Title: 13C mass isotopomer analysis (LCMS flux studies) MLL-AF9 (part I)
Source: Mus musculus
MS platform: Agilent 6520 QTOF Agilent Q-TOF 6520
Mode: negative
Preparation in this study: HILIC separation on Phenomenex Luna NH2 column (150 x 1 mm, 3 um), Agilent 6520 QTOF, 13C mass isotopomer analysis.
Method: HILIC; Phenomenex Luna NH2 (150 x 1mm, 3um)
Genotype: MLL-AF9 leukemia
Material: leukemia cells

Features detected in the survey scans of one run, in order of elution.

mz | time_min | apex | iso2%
134.894 | 0.18 | 3.5e3 | -
194.904 | 0.18 | 1.3e3 | -
466.152 | 0.26 | 1.4e3 | -
388.130 | 0.31 | 1.4e3 | -
792.570 | 0.36 | 1.4e3 | -
193.053 | 0.38 | 1.2e3 | -
658.561 | 0.43 | 2.1e3 | -
314.904 | 0.46 | 1.4e3 | -
688.610 | 0.51 | 1.5e3 | -
330.080 | 0.60 | 1.4e3 | -
782.569 | 0.70 | 1.5e3 | -
832.627 | 0.71 | 1.5e3 | -
860.644 | 0.73 | 1.5e3 | -
393.277 | 0.73 | 1.3e3 | -
679.524 | 0.75 | 2.5e3 | -
808.583 | 0.75 | 2.1e3 | -
655.532 | 0.75 | 1.5e3 | -
329.092 | 0.85 | 1.8e3 | -
703.536 | 0.85 | 1.6e3 | -
445.133 | 0.86 | 2.5e3 | -
443.234 | 0.91 | 2.3e3 | -
423.090 | 0.91 | 1.4e3 | -
517.274 | 0.91 | 1.3e3 | -
248.043 | 0.91 | 1.3e3 | -
851.658 | 0.93 | 1.3e3 | -
407.154 | 0.95 | 1.4e3 | -
330.079 | 0.95 | 1.2e3 | -
251.031 | 0.98 | 1.5e3 | -
699.498 | 1.00 | 2.2e3 | -
808.576 | 1.01 | 1.9e3 | -
401.045 | 1.01 | 1.5e3 | -
653.540 | 1.03 | 1.4e3 | -
824.628 | 1.05 | 1.3e3 | -
754.560 | 1.06 | 1.4e3 | -
198.953 | 1.06 | 1.4e3 | -
613.494 | 1.06 | 1.3e3 | -
466.156 | 1.08 | 1.9e3 | -
688.613 | 1.10 | 1.9e3 | -
723.493 | 1.11 | 1.3e3 | -
864.652 | 1.15 | 1.4e3 | -
